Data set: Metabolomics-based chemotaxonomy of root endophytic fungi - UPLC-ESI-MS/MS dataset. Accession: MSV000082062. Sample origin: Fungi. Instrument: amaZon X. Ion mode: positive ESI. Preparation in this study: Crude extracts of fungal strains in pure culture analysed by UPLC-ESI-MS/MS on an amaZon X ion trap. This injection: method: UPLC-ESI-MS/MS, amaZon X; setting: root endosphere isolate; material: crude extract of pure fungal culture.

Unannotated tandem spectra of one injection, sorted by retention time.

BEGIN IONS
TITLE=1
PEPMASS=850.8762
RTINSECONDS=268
318.803 4
369.116 6
396.115 18
396.485 4
397.117 16
589.866 4
704.314 100
704.575 8
704.758 4
705.426 78
706.362 24
707.286 6
787.015 4
792.712 5
819.562 5
833.115 5
834.178 6
END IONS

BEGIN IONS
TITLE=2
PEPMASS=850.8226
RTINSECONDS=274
395.835 19
396.114 29
400.860 61
412.491 41
412.882 71
413.053 36
415.241 18
415.803 42
431.741 36
458.867 25
460.834 29
474.928 17
520.022 19
538.969 22
626.023 18
673.023 25
682.147 22
704.404 100
705.225 32
706.365 19
707.335 30
755.825 25
766.882 18
787.023 34
819.906 25
831.205 25
832.836 36
834.021 20
END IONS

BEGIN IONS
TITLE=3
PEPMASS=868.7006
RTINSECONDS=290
252.980 5
414.076 5
643.054 4
722.311 10
849.432 5
850.396 100
851.432 43
852.374 13
852.581 7
END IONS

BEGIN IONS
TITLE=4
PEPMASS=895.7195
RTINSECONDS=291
412.929 43
441.109 41
442.030 27
456.897 22
469.803 26
477.928 31
533.928 26
586.272 23
621.057 44
651.867 58
687.496 28
715.115 31
720.151 51
749.281 72
749.456 30
750.402 77
751.369 61
799.964 22
807.901 29
819.804 21
832.898 31
834.179 25
840.087 47
858.120 100
864.271 22
876.323 57
877.084 34
878.076 42
END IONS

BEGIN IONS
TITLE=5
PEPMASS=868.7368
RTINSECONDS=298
380.022 7
397.088 6
398.172 31
399.112 13
433.242 9
479.943 6
560.285 7
561.236 5
623.308 5
673.491 4
678.431 6
706.441 54
707.470 30
708.375 16
709.376 5
722.360 41
723.303 39
723.611 8
725.327 6
788.913 5
809.242 4
850.426 100
851.420 42
852.333 9
852.525 7
END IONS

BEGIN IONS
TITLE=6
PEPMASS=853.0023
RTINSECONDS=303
398.161 22
399.124 13
706.413 100
707.397 82
708.377 19
709.361 4
END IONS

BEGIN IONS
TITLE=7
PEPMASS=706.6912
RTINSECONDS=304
398.106 62
399.162 17
560.235 100
561.257 47
562.317 9
END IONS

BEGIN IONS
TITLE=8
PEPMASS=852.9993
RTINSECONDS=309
398.170 31
399.204 9
706.407 100
707.380 81
708.397 24
END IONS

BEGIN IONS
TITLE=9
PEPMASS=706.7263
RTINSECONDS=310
380.168 7
381.098 5
398.137 64
399.086 9
400.087 5
560.275 100
561.215 39
562.265 7
END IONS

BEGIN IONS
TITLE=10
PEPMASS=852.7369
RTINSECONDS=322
398.173 16
706.388 100
707.395 63
708.333 13
835.390 7
END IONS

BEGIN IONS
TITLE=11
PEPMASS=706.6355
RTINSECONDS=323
293.991 8
367.212 8
375.241 10
375.866 11
376.771 8
380.147 9
382.928 27
398.224 76
399.260 11
422.860 19
460.897 14
461.711 12
465.931 10
538.678 10
560.244 100
561.301 55
568.961 18
586.241 8
587.366 8
648.334 9
667.945 19
671.178 25
675.426 14
682.878 15
687.928 8
688.172 15
689.178 21
690.990 9
END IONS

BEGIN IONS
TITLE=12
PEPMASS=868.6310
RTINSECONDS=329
380.173 6
385.991 7
386.897 6
396.188 16
500.022 4
530.178 5
537.928 4
572.838 5
704.587 5
707.372 7
722.344 28
723.204 13
808.396 9
809.218 5
818.450 4
821.990 5
836.381 90
837.372 37
838.380 9
848.930 16
849.375 11
850.437 100
850.822 6
851.061 8
851.426 96
852.341 7
852.653 4
866.443 30
END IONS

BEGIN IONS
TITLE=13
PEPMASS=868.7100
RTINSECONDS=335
302.897 29
331.089 25
382.834 23
387.834 23
393.960 32
399.116 61
447.080 28
447.928 40
472.982 46
587.948 51
594.025 32
613.741 30
642.142 31
643.000 26
709.348 28
761.772 31
767.116 30
786.006 31
836.421 27
837.334 74
850.008 55
850.455 46
850.683 31
851.021 100
851.250 75
851.925 53
852.145 44
852.393 51
END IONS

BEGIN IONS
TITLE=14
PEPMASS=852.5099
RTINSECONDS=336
311.147 7
398.111 31
398.384 6
430.366 7
432.772 8
478.085 6
494.963 10
551.119 6
607.054 12
612.928 6
619.023 12
626.004 6
646.053 6
706.422 100
707.332 38
707.517 18
708.339 8
733.209 6
737.898 10
755.209 8
774.428 11
804.585 6
805.161 16
818.363 8
819.333 10
833.138 16
834.978 6
850.391 28
END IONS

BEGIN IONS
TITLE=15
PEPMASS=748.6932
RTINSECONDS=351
380.113 9
397.866 5
398.219 6
442.866 5
510.955 6
514.115 4
524.427 4
543.085 5
583.772 4
602.256 100
603.244 49
604.319 8
688.374 33
689.337 17
696.366 6
714.397 4
719.053 4
728.984 5
730.117 8
END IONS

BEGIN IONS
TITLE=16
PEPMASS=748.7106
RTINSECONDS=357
226.991 61
262.928 48
308.835 51
357.990 23
424.897 33
441.241 38
470.959 18
504.807 19
555.024 21
581.959 19
602.213 100
603.307 28
647.428 19
687.178 21
688.337 27
690.210 18
693.991 78
702.119 43
707.116 20
711.334 49
712.304 44
716.148 44
717.164 65
729.103 56
729.359 52
730.167 56
732.106 34
736.184 22
END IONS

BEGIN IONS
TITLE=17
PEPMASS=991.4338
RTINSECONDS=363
376.073 6
394.043 11
460.064 7
478.075 15
496.066 100
497.046 25
END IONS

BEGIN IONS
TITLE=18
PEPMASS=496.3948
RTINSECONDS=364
145.990 18
170.866 10
252.014 10
253.147 16
263.866 14
265.834 21
266.928 10
267.245 9
357.914 28
364.022 14
376.023 89
377.039 10
394.050 100
394.963 25
412.897 11
413.928 17
416.984 11
435.960 15
442.001 18
442.991 10
451.072 11
454.058 9
460.026 21
461.005 34
478.020 72
478.868 50
479.095 35
479.959 9
END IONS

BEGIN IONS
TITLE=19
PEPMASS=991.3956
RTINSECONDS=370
323.743 6
372.803 4
385.277 7
441.991 4
477.084 6
495.014 5
497.038 13
497.269 7
498.091 14
507.937 5
508.966 7
513.153 100
514.124 39
515.103 22
516.050 14
518.136 7
529.178 4
543.053 5
544.159 6
637.116 9
792.054 5
795.970 4
916.403 7
932.365 4
955.115 7
960.334 8
972.299 7
973.377 9
END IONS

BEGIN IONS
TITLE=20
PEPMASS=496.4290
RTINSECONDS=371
263.959 18
277.959 58
340.835 38
364.025 75
378.084 26
393.929 100
395.021 19
408.991 50
410.965 51
438.991 57
442.017 9
443.021 10
453.084 31
460.018 6
461.031 66
467.048 67
468.064 54
END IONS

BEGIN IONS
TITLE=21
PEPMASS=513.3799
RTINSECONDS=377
251.239 9
316.960 34
354.803 20
387.013 100
399.803 15
404.928 36
407.178 13
427.930 26
441.927 9
455.242 48
469.052 10
477.959 22
END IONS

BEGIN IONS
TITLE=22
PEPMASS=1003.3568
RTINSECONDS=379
491.897 17
504.098 100
505.039 32
507.068 26
513.192 17
514.168 21
514.975 27
520.033 40
521.080 18
522.059 20
538.164 20
660.818 19
759.276 25
814.147 23
823.179 24
846.303 30
896.256 18
920.304 26
941.408 20
944.160 23
950.149 18
956.147 18
957.421 37
968.331 18
984.094 18
984.305 23
984.932 25
986.338 23
END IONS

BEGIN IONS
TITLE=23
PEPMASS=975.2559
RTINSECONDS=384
358.058 12
360.045 44
376.008 6
377.925 10
378.143 5
398.031 6
425.925 5
442.001 7
444.091 9
459.980 8
462.016 56
477.037 4
478.072 100
478.990 11
480.032 43
481.061 6
492.007 22
493.073 11
494.069 5
495.077 4
495.922 6
496.999 5
504.007 4
505.019 7
513.094 6
955.474 8
956.203 9
957.302 4
END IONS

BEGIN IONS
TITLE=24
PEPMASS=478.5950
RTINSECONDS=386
145.896 8
206.879 10
226.991 9
303.022 14
330.990 6
333.990 4
357.983 29
358.183 6
360.049 19
375.960 25
399.947 13
405.116 15
408.084 24
415.943 13
422.020 5
426.116 18
431.896 13
434.040 100
441.998 63
442.936 7
443.927 6
460.052 71
460.524 18
461.114 5
461.989 23
END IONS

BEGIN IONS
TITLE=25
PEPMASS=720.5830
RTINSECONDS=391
264.070 5
277.936 7
343.961 10
345.999 14
358.019 12
360.049 6
375.952 8
542.087 11
560.170 15
569.130 5
578.190 9
586.134 14
596.156 5
604.183 30
605.142 6
621.060 5
622.134 24
623.203 5
640.121 11
666.144 27
667.200 15
684.148 58
685.218 24
686.136 11
701.194 6
702.156 100
703.157 26
704.095 9
END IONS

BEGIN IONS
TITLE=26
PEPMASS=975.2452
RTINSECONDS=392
432.918 35
447.866 29
481.084 29
492.088 34
493.001 76
495.964 29
504.033 45
518.238 38
520.072 77
643.021 30
644.272 53
675.241 58
730.898 46
767.262 30
796.179 31
912.334 29
916.867 31
921.116 38
926.474 31
938.177 43
940.835 53
955.274 51
955.721 30
955.990 30
956.379 100
957.039 64
957.394 57
958.356 45
END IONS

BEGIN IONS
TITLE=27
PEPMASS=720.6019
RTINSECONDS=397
245.079 7
304.959 7
329.897 7
335.084 8
346.031 15
375.913 8
476.152 8
526.180 7
541.928 8
543.094 15
580.119 15
586.155 16
604.315 10
622.241 7
624.084 7
648.086 23
649.178 8
650.054 10
666.113 37
667.017 10
667.202 9
668.307 8
684.175 100
685.214 16
701.187 33
702.153 91
703.050 22
703.270 10
END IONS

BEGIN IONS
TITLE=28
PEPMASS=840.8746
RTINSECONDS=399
343.178 29
349.917 23
350.886 20
354.147 22
366.013 24
398.115 21
452.835 26
510.089 26
514.067 27
552.049 20
622.335 22
667.054 21
714.303 22
733.271 19
737.134 20
766.023 34
778.212 34
779.149 36
780.262 26
803.171 41
806.154 70
807.263 88
808.209 72
808.953 20
821.209 79
822.217 41
823.393 100
824.187 55
END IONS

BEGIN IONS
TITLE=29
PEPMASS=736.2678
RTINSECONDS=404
267.113 5
295.117 6
358.001 9
386.018 5
421.991 5
608.075 5
620.057 7
621.085 5
638.030 6
638.243 6
646.169 5
656.121 5
657.177 6
664.061 6
665.047 9
672.121 4
674.250 5
675.233 7
682.136 25
690.225 9
700.187 44
700.537 4
701.147 13
708.085 4
717.076 7
718.172 100
719.211 44
720.270 5
END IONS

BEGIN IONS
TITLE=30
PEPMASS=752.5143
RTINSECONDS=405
331.991 12
421.866 9
422.073 9
437.841 9
449.985 12
495.872 9
530.050 8
546.061 18
548.024 13
550.045 14
553.097 16
570.983 10
587.214 9
592.136 9
608.109 14
616.085 8
663.116 8
666.085 18
680.082 17
698.204 14
699.256 14
705.309 8
716.203 46
717.192 19
733.233 21
734.156 100
735.155 40
736.287 34
END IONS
